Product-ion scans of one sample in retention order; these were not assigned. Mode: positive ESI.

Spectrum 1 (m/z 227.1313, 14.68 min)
142.0757 / 0.07
157.1014 / 0.09
172.0877 / 0.09
179.0845 / 0.06
183.0753 / 0.05
185.0941 / 1.00
186.0973 / 0.23
197.1008 / 0.10
199.1161 / 0.07
199.1473 / 0.06
212.1149 / 0.15

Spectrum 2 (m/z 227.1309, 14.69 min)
105.0890 / 0.05
142.0804 / 0.06
157.0966 / 0.15
157.1603 / 0.05
171.0813 / 0.06
172.0875 / 0.07
185.0949 / 1.00
186.1008 / 0.15
197.0936 / 0.07
198.0961 / 0.11
209.1260 / 0.05
212.1166 / 0.16

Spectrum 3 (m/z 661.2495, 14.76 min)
171.0873 / 0.07
245.1366 / 0.05
281.1985 / 0.05
301.0717 / 0.06
313.1963 / 0.07
315.0866 / 1.00
316.0822 / 0.15
317.0919 / 0.05
329.1703 / 0.06
332.0751 / 0.07
347.2044 / 0.06
433.2674 / 0.05
476.7472 / 0.06
566.4053 / 0.06
583.4343 / 0.07
661.2446 / 0.29

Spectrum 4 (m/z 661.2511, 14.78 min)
93.0675 / 0.06
301.2390 / 0.04
313.1918 / 0.04
315.0854 / 1.00
316.0863 / 0.19
331.0657 / 0.05
357.1771 / 0.04
565.4083 / 0.05
584.4920 / 0.04

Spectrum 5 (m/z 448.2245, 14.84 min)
123.1032 / 0.07
147.0439 / 0.05
173.0906 / 0.05
189.0310 / 0.05
211.1465 / 0.06
226.9179 / 0.05
229.0863 / 0.07
231.1094 / 0.05
253.1211 / 0.07
257.1168 / 0.09
267.2105 / 0.07
277.0964 / 0.05
278.1568 / 0.05
295.1672 / 1.00
296.1751 / 0.21
313.1843 / 0.07
385.2096 / 0.05
386.2504 / 0.05
413.1953 / 0.12

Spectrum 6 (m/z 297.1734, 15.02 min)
141.0858 / 0.17
159.0779 / 0.20
171.0793 / 0.13
185.0911 / 0.16
187.1035 / 0.12
196.0859 / 0.10
196.1324 / 0.09
199.1072 / 0.21
207.1192 / 0.09
209.1355 / 0.14
211.1236 / 0.10
213.1269 / 0.34
214.1274 / 0.14
226.1237 / 0.11
227.1450 / 0.44
228.1395 / 0.16
237.1250 / 0.17
240.1435 / 0.11
241.1139 / 0.20
253.1598 / 0.12
254.1287 / 0.34
255.1350 / 1.00
256.1387 / 0.22
264.1486 / 0.10
269.1888 / 0.93
270.1892 / 0.31
279.1734 / 0.13

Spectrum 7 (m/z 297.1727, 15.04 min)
69.0685 / 0.12
157.0674 / 0.07
171.0794 / 0.17
179.0762 / 0.07
183.0782 / 0.12
185.0933 / 0.21
199.1153 / 0.17
201.1229 / 0.09
211.1014 / 0.13
212.1151 / 0.07
213.1264 / 0.36
214.1285 / 0.07
225.1220 / 0.07
227.1415 / 0.48
228.1367 / 0.08
236.1191 / 0.09
237.1268 / 0.38
238.1334 / 0.09
239.1146 / 0.07
241.1190 / 0.09
254.1267 / 0.42
254.1838 / 0.11
255.1345 / 0.95
256.1404 / 0.18
269.1902 / 1.00
270.1975 / 0.20
279.1753 / 0.19
282.1580 / 0.14

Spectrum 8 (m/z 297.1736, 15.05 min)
159.1062 / 0.05
171.0794 / 0.13
183.0831 / 0.06
185.0924 / 0.17
187.1346 / 0.06
197.0940 / 0.08
199.1151 / 0.19
201.1243 / 0.11
209.0973 / 0.06
211.1087 / 0.10
213.0927 / 0.08
213.1275 / 0.23
214.1322 / 0.07
222.1043 / 0.05
225.1285 / 0.07
226.1080 / 0.07
227.1422 / 0.38
228.1400 / 0.11
237.1269 / 0.27
241.1132 / 0.08
254.1260 / 0.29
255.1386 / 1.00
256.1424 / 0.23
268.1519 / 0.05
269.1872 / 0.72
270.1882 / 0.14
279.1747 / 0.20
280.1758 / 0.08

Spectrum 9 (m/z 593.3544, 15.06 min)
225.1212 / 0.04
241.1214 / 0.06
297.1840 / 1.00
298.1910 / 0.27
309.1807 / 0.06
311.1929 / 0.07
537.2914 / 0.36
538.2934 / 0.11

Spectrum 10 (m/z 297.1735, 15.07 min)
69.0687 / 0.06
171.0790 / 0.10
183.0809 / 0.06
184.0857 / 0.07
185.0958 / 0.20
198.1045 / 0.08
199.1092 / 0.22
201.1202 / 0.07
211.1076 / 0.15
212.1123 / 0.06
213.1287 / 0.22
214.1276 / 0.09
225.1302 / 0.07
226.0992 / 0.06
227.1409 / 0.45
228.1515 / 0.09
237.1304 / 0.29
241.1233 / 0.11
250.1256 / 0.06
253.1585 / 0.06
254.1283 / 0.37
255.1384 / 1.00
256.1411 / 0.23
268.1442 / 0.07
269.1886 / 0.97
270.1938 / 0.17
279.1678 / 0.16
280.1772 / 0.06

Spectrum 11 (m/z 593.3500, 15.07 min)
297.1814 / 1.00
298.1830 / 0.19
309.1847 / 0.10
537.2953 / 0.29
538.3004 / 0.09
593.3580 / 0.10

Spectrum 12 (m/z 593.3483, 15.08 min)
241.1178 / 0.06
297.1851 / 1.00
298.1854 / 0.28
309.1820 / 0.06
311.1925 / 0.06
537.2952 / 0.24
538.3083 / 0.10
575.3630 / 0.04

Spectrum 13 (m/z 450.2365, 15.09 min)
105.0745 / 0.04
161.0545 / 0.04
161.0945 / 0.06
161.1265 / 0.05
173.0909 / 0.05
173.1284 / 0.04
185.0979 / 0.06
187.0742 / 0.13
189.0832 / 0.05
199.1050 / 0.06
201.1196 / 0.05
213.1399 / 0.04
229.1204 / 0.05
237.1212 / 0.06
241.1209 / 0.12
255.1328 / 0.06
255.1677 / 0.06
269.1865 / 0.17
279.1730 / 0.10
297.1849 / 1.00
297.3309 / 0.06
298.1837 / 0.16
299.2116 / 0.06
315.1889 / 0.05
411.7405 / 0.05

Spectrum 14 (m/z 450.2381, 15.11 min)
161.0966 / 0.08
187.0711 / 0.14
241.1186 / 0.07
255.1682 / 0.04
269.1839 / 0.11
279.1760 / 0.11
297.1830 / 1.00
298.1881 / 0.18
415.2078 / 0.04

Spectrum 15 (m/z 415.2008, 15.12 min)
107.0844 / 0.06
109.0990 / 0.09
159.0776 / 0.09
171.0788 / 0.06
173.0848 / 0.05
185.0882 / 0.08
187.0722 / 0.24
188.0810 / 0.06
189.0903 / 0.06
199.1071 / 0.11
213.0890 / 0.10
213.1212 / 0.16
227.1448 / 0.11
237.1270 / 0.06
241.1181 / 0.13
255.1314 / 0.07
255.1715 / 0.06
269.1901 / 0.14
277.1078 / 0.08
279.1725 / 0.10
280.1732 / 0.11
297.1837 / 1.00
298.1823 / 0.23
299.1042 / 0.05
341.1410 / 0.05
397.2045 / 0.06
397.2584 / 0.08
415.1988 / 0.07

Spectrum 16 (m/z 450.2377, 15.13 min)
161.0591 / 0.05
161.0948 / 0.11
187.0743 / 0.09
189.0927 / 0.07
229.1213 / 0.04
241.1220 / 0.10
269.1909 / 0.11
279.1725 / 0.09
297.1832 / 1.00
298.1883 / 0.24
415.2050 / 0.04

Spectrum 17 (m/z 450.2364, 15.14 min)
161.0985 / 0.08
173.0998 / 0.05
185.0965 / 0.04
187.0732 / 0.10
199.1137 / 0.05
213.1192 / 0.06
229.1163 / 0.04
241.1223 / 0.09
255.1659 / 0.05
269.1890 / 0.11
279.1703 / 0.09
280.1769 / 0.05
297.1824 / 1.00
298.1872 / 0.22
415.2064 / 0.05

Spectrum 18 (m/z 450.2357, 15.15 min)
161.0958 / 0.10
185.0977 / 0.04
187.0738 / 0.10
189.0868 / 0.06
241.1233 / 0.09
255.1351 / 0.08
269.1888 / 0.16
270.1950 / 0.04
279.1754 / 0.05
297.1845 / 1.00
298.1864 / 0.19
415.2039 / 0.04

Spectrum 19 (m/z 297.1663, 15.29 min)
94.0736 / 0.14
106.0884 / 0.11
109.1080 / 0.12
157.0656 / 0.13
171.0831 / 0.14
181.9411 / 0.38
185.0944 / 0.14
197.1610 / 0.14
199.1084 / 0.16
201.1299 / 0.11
211.1022 / 0.12
212.1210 / 0.12
213.1235 / 0.57
225.1228 / 0.18
226.1368 / 0.13
227.1411 / 0.77
237.1243 / 0.31
239.1356 / 0.21
241.1181 / 0.20
254.1340 / 0.24
255.1362 / 1.00
256.1398 / 0.27
264.1493 / 0.12
269.1881 / 0.94
270.1974 / 0.16

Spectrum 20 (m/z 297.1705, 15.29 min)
95.0879 / 0.09
171.0735 / 0.12
185.0949 / 0.09
186.1055 / 0.13
189.0898 / 0.10
193.1012 / 0.12
199.1091 / 0.25
201.1154 / 0.10
211.1091 / 0.10
212.1210 / 0.13
213.1252 / 0.61
214.1380 / 0.09
223.1109 / 0.14
226.1275 / 0.19
227.1509 / 0.21
228.1445 / 0.13
237.1259 / 0.35
238.1289 / 0.11
241.1402 / 0.10
254.1307 / 0.20
255.1389 / 1.00
256.1461 / 0.12
269.1906 / 0.89
270.1909 / 0.22
279.1762 / 0.22

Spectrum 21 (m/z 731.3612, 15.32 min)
133.1028 / 0.08
161.0976 / 0.16
189.0885 / 0.17
203.0585 / 0.07
215.0620 / 0.07
215.1033 / 0.09
217.0872 / 0.10
219.0672 / 0.11
239.1483 / 0.10
243.1337 / 0.16
271.2025 / 0.13
273.1126 / 0.13
281.1815 / 0.24
299.1965 / 0.36
300.2218 / 0.09
301.0750 / 0.09
311.1726 / 0.14
329.1706 / 1.00
329.2768 / 0.09
330.2015 / 0.09
347.1826 / 0.79
348.1935 / 0.14
353.2464 / 0.07
367.1947 / 0.08
415.1701 / 0.36
415.3829 / 0.08
416.1758 / 0.15
627.3695 / 0.07

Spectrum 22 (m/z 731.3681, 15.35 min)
161.0920 / 0.20
173.0900 / 0.08
187.1072 / 0.08
189.0844 / 0.16
191.0762 / 0.07
219.0672 / 0.08
225.1270 / 0.13
229.1238 / 0.07
243.1358 / 0.10
245.0804 / 0.12
257.1273 / 0.08
271.2107 / 0.12
273.1107 / 0.08
281.1918 / 0.20
297.1816 / 0.07
299.1939 / 0.39
300.2042 / 0.16
311.1625 / 0.15
329.1736 / 1.00
330.1733 / 0.17
347.1789 / 0.69
348.1823 / 0.12
385.1994 / 0.09
415.1792 / 0.30
416.1791 / 0.08
609.3579 / 0.11
627.3518 / 0.08
713.3807 / 0.08

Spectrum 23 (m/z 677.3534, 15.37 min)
161.1000 / 0.05
201.1221 / 0.05
229.1201 / 0.10
243.1409 / 0.18
244.1748 / 0.05
246.1584 / 0.05
255.1238 / 0.07
257.1898 / 0.06
259.1311 / 0.04
273.1136 / 0.04
285.1823 / 0.24
286.1849 / 0.04
303.1369 / 0.05
311.1681 / 0.08
312.1787 / 0.05
313.1743 / 0.39
314.1781 / 0.12
329.1729 / 0.67
330.1775 / 0.23
331.1917 / 0.07
347.1805 / 0.59
348.1922 / 0.07
348.3132 / 0.05
641.3340 / 0.07
659.3532 / 1.00
660.3508 / 0.29
661.3719 / 0.10

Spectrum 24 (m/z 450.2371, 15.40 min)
161.0921 / 0.05
173.0928 / 0.05
185.0940 / 0.06
187.0755 / 0.14
203.1092 / 0.05
207.0975 / 0.05
213.1289 / 0.06
223.0706 / 0.04
241.1236 / 0.10
253.1518 / 0.08
255.1606 / 0.07
269.1848 / 0.14
279.1724 / 0.17
295.1652 / 0.05
297.1805 / 1.00
297.3120 / 0.04
297.3538 / 0.04
298.1884 / 0.26
299.2214 / 0.04
316.1791 / 0.05

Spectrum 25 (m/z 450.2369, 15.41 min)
161.0921 / 0.06
173.0928 / 0.05
187.0789 / 0.10
188.0828 / 0.04
189.0912 / 0.05
227.1398 / 0.07
229.1209 / 0.06
241.1172 / 0.12
255.1433 / 0.05
269.1917 / 0.13
279.1741 / 0.08
297.1830 / 1.00
298.1864 / 0.17
415.2146 / 0.04

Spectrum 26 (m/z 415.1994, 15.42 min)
104.1046 / 0.07
159.0751 / 0.09
171.0843 / 0.10
185.0977 / 0.11
186.1032 / 0.06
187.0901 / 0.16
198.1462 / 0.05
199.1109 / 0.10
213.1242 / 0.08
223.1111 / 0.09
225.1285 / 0.09
227.1089 / 0.07
227.1424 / 0.06
239.1505 / 0.07
239.1805 / 0.07
241.1191 / 0.21
253.1568 / 0.07
255.1786 / 0.08
269.1847 / 0.14
270.1845 / 0.06
279.1730 / 0.11
280.1873 / 0.05
282.1650 / 0.05
295.1464 / 0.06
297.1826 / 1.00
298.1915 / 0.27
299.2109 / 0.06
397.2335 / 0.06

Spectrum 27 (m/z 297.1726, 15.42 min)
159.0775 / 0.11
171.0828 / 0.11
185.0917 / 0.25
187.1139 / 0.14
195.1140 / 0.10
197.0944 / 0.21
199.1078 / 0.23
212.1168 / 0.13
213.1211 / 0.32
213.1584 / 0.14
223.1086 / 0.14
225.1291 / 0.13
227.1059 / 0.13
227.1431 / 0.44
237.1343 / 0.24
238.1451 / 0.15
239.1438 / 0.56
241.1208 / 0.19
254.1282 / 0.23
254.1662 / 0.10
255.1370 / 1.00
256.1398 / 0.12
266.1601 / 0.10
269.1873 / 0.92
270.1895 / 0.18
279.1794 / 0.17
281.1889 / 0.90
282.1982 / 0.14

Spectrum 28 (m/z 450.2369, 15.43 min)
161.0973 / 0.07
185.1008 / 0.06
187.0747 / 0.10
189.1002 / 0.04
199.1078 / 0.05
213.1262 / 0.05
241.1178 / 0.11
242.1238 / 0.04
269.1849 / 0.10
270.1888 / 0.05
279.1758 / 0.08
297.1813 / 1.00
298.1862 / 0.26

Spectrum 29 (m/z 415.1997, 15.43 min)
109.1025 / 0.05
159.0804 / 0.10
161.0975 / 0.13
171.0810 / 0.10
175.0796 / 0.10
185.0947 / 0.11
187.0724 / 0.38
199.1094 / 0.09
213.1276 / 0.08
223.1050 / 0.08
227.1055 / 0.05
227.1406 / 0.08
229.1313 / 0.05
237.1289 / 0.07
241.1263 / 0.18
255.1691 / 0.07
256.1353 / 0.06
269.1904 / 0.30
277.1078 / 0.05
279.1744 / 0.11
280.1763 / 0.06
280.2113 / 0.06
282.1606 / 0.09
283.1631 / 0.06
297.1866 / 1.00
298.1847 / 0.25
397.2533 / 0.05
415.2052 / 0.06

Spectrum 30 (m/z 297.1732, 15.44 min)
69.0680 / 0.13
159.0806 / 0.13
161.0979 / 0.12
171.0800 / 0.22
183.0780 / 0.15
185.0971 / 0.16
197.0894 / 0.24
198.1025 / 0.11
199.1126 / 0.29
201.1345 / 0.13
210.1024 / 0.12
212.1136 / 0.12
213.1253 / 0.32
214.1310 / 0.11
225.1249 / 0.21
227.1419 / 0.54
237.1251 / 0.36
238.1283 / 0.18
239.1394 / 0.42
241.1226 / 0.18
253.1586 / 0.16
254.1308 / 0.37
255.1342 / 1.00
256.1393 / 0.33
269.1884 / 0.69
270.1900 / 0.23
279.1837 / 0.18
281.1893 / 0.47

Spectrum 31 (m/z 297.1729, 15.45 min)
69.0688 / 0.13
157.0625 / 0.12
159.0820 / 0.16
171.0797 / 0.22
173.0952 / 0.13
185.0970 / 0.42
187.1110 / 0.12
197.0945 / 0.18
199.1092 / 0.44
200.1223 / 0.19
211.1125 / 0.30
213.1265 / 0.59
214.1280 / 0.18
223.1002 / 0.16
224.1194 / 0.12
225.1266 / 0.33
227.1413 / 0.65
228.1433 / 0.16
237.1258 / 0.24
239.1426 / 0.45
241.1200 / 0.22
254.1262 / 0.45
255.1351 / 0.89
256.1395 / 0.29
269.1898 / 1.00
270.1894 / 0.27
279.1729 / 0.25
281.1877 / 0.37

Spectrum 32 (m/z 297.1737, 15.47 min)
69.0698 / 0.13
159.0762 / 0.12
171.0807 / 0.21
185.0922 / 0.22
185.1243 / 0.10
187.1162 / 0.11
197.0922 / 0.16
199.1083 / 0.23
200.1139 / 0.09
201.1221 / 0.13
211.1170 / 0.19
213.1290 / 0.46
223.1149 / 0.14
225.1218 / 0.10
226.0923 / 0.10
226.1394 / 0.09
227.1403 / 0.58
228.1428 / 0.11
237.1265 / 0.19
239.1443 / 0.28
241.1171 / 0.17
254.1384 / 0.20
255.1345 / 1.00
256.1477 / 0.14
269.1874 / 0.99
270.1951 / 0.11
279.1739 / 0.15
281.1894 / 0.25

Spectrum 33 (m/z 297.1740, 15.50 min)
159.0846 / 0.10
171.0783 / 0.12
172.0873 / 0.13
181.0998 / 0.09
184.0897 / 0.11
185.1062 / 0.09
187.0827 / 0.15
190.0858 / 0.08
195.1102 / 0.09
197.0978 / 0.10
199.1111 / 0.29
212.1171 / 0.10
213.1311 / 0.32
223.1047 / 0.09
225.1216 / 0.17
226.1327 / 0.10
227.1415 / 0.31
237.1280 / 0.23
239.1486 / 0.14
241.1181 / 0.16
241.1558 / 0.07
254.1283 / 0.15
255.1397 / 0.58
256.1514 / 0.09
269.1879 / 1.00
270.1836 / 0.21
279.1702 / 0.11
281.1793 / 0.11

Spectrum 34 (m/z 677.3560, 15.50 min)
191.0691 / 0.05
215.1401 / 0.05
229.1221 / 0.09
243.1364 / 0.17
244.1352 / 0.04
257.1894 / 0.05
273.1132 / 0.05
285.1864 / 0.19
286.1865 / 0.07
311.1545 / 0.08
313.1794 / 0.66
314.1870 / 0.15
329.1716 / 0.70
330.1780 / 0.14
347.1821 / 0.63
348.1802 / 0.13
659.3565 / 1.00
660.3581 / 0.43
661.3560 / 0.14

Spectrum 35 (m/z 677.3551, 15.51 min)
191.0689 / 0.06
215.1429 / 0.07
229.1212 / 0.05
243.1371 / 0.10
257.1855 / 0.07
271.1625 / 0.04
273.1131 / 0.04
285.1833 / 0.20
311.1659 / 0.09
313.1768 / 0.56
314.1832 / 0.13
329.1730 / 0.88
330.1763 / 0.20
347.1830 / 0.71
348.1830 / 0.13
641.3339 / 0.04
659.3515 / 1.00
660.3624 / 0.50
661.3630 / 0.10

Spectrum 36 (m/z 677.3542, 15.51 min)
191.0693 / 0.08
215.1423 / 0.06
219.0600 / 0.06
229.1203 / 0.05
243.1385 / 0.16
244.1370 / 0.05
257.1867 / 0.09
273.1116 / 0.06
285.1809 / 0.22
286.1855 / 0.04
311.1627 / 0.09
313.1771 / 0.56
314.1826 / 0.14
329.1738 / 0.75
330.1796 / 0.19
347.1834 / 0.63
348.1896 / 0.10
659.3549 / 1.00
660.3618 / 0.58
661.3589 / 0.11
661.4648 / 0.06

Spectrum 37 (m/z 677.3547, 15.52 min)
191.0654 / 0.09
215.1402 / 0.06
219.0629 / 0.06
229.1137 / 0.07
243.1376 / 0.19
244.1354 / 0.05
244.1643 / 0.04
257.1882 / 0.08
271.1641 / 0.05
285.1837 / 0.22
286.1935 / 0.04
311.1596 / 0.07
313.1771 / 0.57
314.1811 / 0.09
315.1890 / 0.05
329.1720 / 0.89
330.1777 / 0.14
331.1838 / 0.04
347.1831 / 0.50
348.1844 / 0.14
641.3539 / 0.04
659.3533 / 1.00
660.3571 / 0.50
661.3896 / 0.06

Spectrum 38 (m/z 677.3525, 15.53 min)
229.1201 / 0.10
243.1366 / 0.17
243.1654 / 0.13
257.1881 / 0.09
285.1826 / 0.29
286.1828 / 0.06
311.1562 / 0.06
312.1667 / 0.04
313.1799 / 0.44
314.1837 / 0.14
329.1714 / 0.67
329.3011 / 0.04
330.1749 / 0.14
347.1819 / 0.64
348.1908 / 0.13
659.3536 / 1.00
660.3583 / 0.45
661.3574 / 0.10

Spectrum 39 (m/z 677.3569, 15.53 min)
191.0683 / 0.06
243.1384 / 0.18
244.1344 / 0.04
257.1850 / 0.09
285.1797 / 0.18
286.1863 / 0.05
313.1807 / 0.41
314.1833 / 0.07
329.1709 / 0.60
330.1730 / 0.13
347.1855 / 0.45
348.1859 / 0.11
659.3492 / 1.00
660.3616 / 0.46
661.3596 / 0.12

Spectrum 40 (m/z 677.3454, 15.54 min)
201.1176 / 0.05
215.1098 / 0.05
215.1427 / 0.05
229.1152 / 0.08
230.1257 / 0.05
243.1365 / 0.24
243.1662 / 0.20
244.1488 / 0.05
257.1891 / 0.11
285.1818 / 0.21
286.1848 / 0.07
311.1646 / 0.11
313.1787 / 0.54
314.1801 / 0.15
315.1829 / 0.06
329.1724 / 0.96
330.1769 / 0.21
347.1805 / 0.60
348.1853 / 0.14
641.3474 / 0.04
659.3550 / 1.00
660.3603 / 0.59
661.3563 / 0.18

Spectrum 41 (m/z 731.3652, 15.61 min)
109.0993 / 0.12
161.0935 / 0.35
173.0947 / 0.08
189.0894 / 0.15
191.0668 / 0.06
215.1027 / 0.08
219.0667 / 0.14
229.1032 / 0.08
243.1376 / 0.13
255.1177 / 0.07
271.2048 / 0.12
273.1071 / 0.08
281.1899 / 0.26
285.1810 / 0.07
297.1899 / 0.07
299.1969 / 0.54
300.2056 / 0.13
311.1595 / 0.16
329.1721 / 1.00
330.1769 / 0.27
347.1827 / 0.83
348.1834 / 0.17
367.1851 / 0.07
385.2099 / 0.07
415.1758 / 0.43
416.1735 / 0.09
627.3649 / 0.10
628.3610 / 0.09

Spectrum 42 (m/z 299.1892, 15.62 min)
69.0713 / 0.26
145.0947 / 0.17
159.0796 / 0.39
161.0939 / 0.87
171.0781 / 0.44
173.0959 / 0.52
173.1344 / 0.16
174.0948 / 0.22
175.1157 / 0.14
185.0934 / 0.25
187.1092 / 0.75
189.0899 / 0.42
189.1196 / 0.28
197.0947 / 0.18
199.1107 / 0.27
201.1263 / 0.40
210.1021 / 0.32
211.1088 / 0.33
213.1266 / 0.32
215.1051 / 0.15
215.1378 / 0.45
225.1241 / 0.64
237.1693 / 0.14
239.1407 / 0.37
253.1591 / 0.16
271.1962 / 0.32
281.1863 / 1.00
282.1911 / 0.28

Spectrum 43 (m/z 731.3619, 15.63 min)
159.0809 / 0.06
161.0962 / 0.26
173.0955 / 0.10
189.0880 / 0.21
203.0692 / 0.09
215.1344 / 0.07
219.0594 / 0.10
225.1266 / 0.12
239.1394 / 0.08
243.1343 / 0.15
271.2015 / 0.12
273.1137 / 0.07
281.1878 / 0.24
282.1900 / 0.07
299.1983 / 0.52
300.2006 / 0.14
311.1616 / 0.20
312.1556 / 0.06
329.1714 / 1.00
330.1788 / 0.24
331.1861 / 0.06
347.1818 / 0.83
348.1824 / 0.19
385.1991 / 0.13
415.1727 / 0.31
416.1736 / 0.08
627.3624 / 0.12
628.4064 / 0.07

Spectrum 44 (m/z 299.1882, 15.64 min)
69.0697 / 0.41
109.0989 / 0.12
159.0800 / 0.37
161.0616 / 0.13
161.0952 / 0.77
171.0808 / 0.32
173.0949 / 0.58
175.1114 / 0.12
185.0938 / 0.24
187.1112 / 0.57
188.1142 / 0.12
189.0891 / 0.46
199.1097 / 0.30
201.1270 / 0.31
210.1025 / 0.15
211.1093 / 0.28
213.1266 / 0.20
215.1049 / 0.19
215.1385 / 0.21
225.1266 / 0.57
226.1292 / 0.16
237.1587 / 0.14
239.1412 / 0.24
241.1546 / 0.15
252.1472 / 0.18
271.2033 / 0.24
281.1888 / 1.00
282.1899 / 0.27

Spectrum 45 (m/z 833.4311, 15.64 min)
187.0750 / 0.10
243.1357 / 0.13
271.2004 / 0.06
281.1914 / 0.12
297.1788 / 0.05
299.1983 / 1.00
300.2009 / 0.22
541.3261 / 0.05
579.3799 / 0.31
580.3792 / 0.15
597.3889 / 0.60
598.3931 / 0.23
599.3928 / 0.06

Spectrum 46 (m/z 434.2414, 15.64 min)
121.1003 / 0.07
139.1106 / 0.11
159.0809 / 0.17
161.0952 / 0.84
162.0974 / 0.08
173.0934 / 0.24
187.0718 / 0.16
187.1095 / 0.27
189.0908 / 0.32
190.0902 / 0.07
199.1079 / 0.08
201.1271 / 0.11
215.0999 / 0.08
215.1435 / 0.08
225.1262 / 0.25
226.1290 / 0.11
229.1599 / 0.09
239.1435 / 0.08
241.1614 / 0.12
243.1342 / 0.25
244.1387 / 0.07
257.1938 / 0.11
271.2055 / 0.35
272.1997 / 0.08
281.1882 / 0.95
282.1913 / 0.31
299.1986 / 1.00
300.1995 / 0.24

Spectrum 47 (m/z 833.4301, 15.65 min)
187.0735 / 0.10
243.1347 / 0.16
271.2020 / 0.05
281.1869 / 0.11
297.1831 / 0.05
299.1976 / 1.00
300.2028 / 0.17
541.3246 / 0.04
579.3807 / 0.40
580.3842 / 0.17
597.3896 / 0.65
598.3944 / 0.27
599.3927 / 0.05

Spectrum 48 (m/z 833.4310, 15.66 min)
187.0747 / 0.10
243.1378 / 0.12
281.1874 / 0.12
297.1813 / 0.06
299.1988 / 1.00
300.2005 / 0.21
541.3291 / 0.04
579.3796 / 0.38
580.3821 / 0.17
597.3898 / 0.63
598.3916 / 0.27
599.3979 / 0.05

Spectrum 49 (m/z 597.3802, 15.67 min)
159.0802 / 0.08
171.0775 / 0.49
173.0927 / 0.09
187.0744 / 1.00
188.0785 / 0.11
189.0842 / 0.11
201.1173 / 0.11
215.1195 / 0.08
225.1290 / 0.11
241.1237 / 0.11
243.1387 / 0.34
271.2111 / 0.09
281.1826 / 0.09
283.2147 / 0.09
295.2005 / 0.08
297.1835 / 0.19
299.1993 / 0.26
313.2198 / 0.08
457.2641 / 0.11
485.2572 / 0.12
487.2796 / 0.08
499.2997 / 0.09
523.3092 / 0.09
541.3010 / 0.15
569.3806 / 0.13
579.3691 / 0.61
580.3842 / 0.32
581.3730 / 0.10

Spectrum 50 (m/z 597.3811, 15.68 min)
123.1148 / 0.09
171.0797 / 0.18
172.0845 / 0.10
175.1099 / 0.10
187.0743 / 0.99
188.0765 / 0.09
189.0858 / 0.12
211.1055 / 0.08
225.1278 / 0.13
229.1175 / 0.14
237.1681 / 0.09
241.1195 / 0.11
243.1342 / 0.20
281.1733 / 0.08
283.2191 / 0.09
295.1979 / 0.10
297.1835 / 0.24
299.1956 / 0.19
457.2568 / 0.09
457.3158 / 0.08
469.2743 / 0.08
505.3136 / 0.08
523.3098 / 0.12
541.3243 / 0.12
579.3767 / 0.56
580.3865 / 0.44
580.4854 / 0.13
597.3885 / 1.00

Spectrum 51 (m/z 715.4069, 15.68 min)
171.0805 / 0.07
187.0746 / 0.42
188.0805 / 0.07
197.0936 / 0.06
201.1462 / 0.06
227.1072 / 0.06
229.1204 / 0.15
243.1390 / 0.17
281.1968 / 0.09
283.2308 / 0.06
285.1822 / 0.09
297.1837 / 0.27
299.1951 / 0.11
300.2012 / 0.10
311.2184 / 0.06
457.2796 / 0.06
485.2621 / 0.07
523.3370 / 0.07
541.3564 / 0.10
561.4265 / 0.06
569.4064 / 0.09
579.3837 / 0.72
580.3871 / 0.34
581.3871 / 0.12
597.3907 / 1.00
598.4017 / 0.57
599.4263 / 0.10
641.3630 / 0.06

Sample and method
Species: Eremophila glabra
Mass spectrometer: micrOTOF-Q II
Preparation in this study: Leaf material extracted (weight normalised), 50% acetonitrile extract, LC-MS/MS on micrOTOF-Q II, used for feature-based molecular networking.
Material: leaf extract
Phylogenetic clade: h14
Setting: eremean
Project: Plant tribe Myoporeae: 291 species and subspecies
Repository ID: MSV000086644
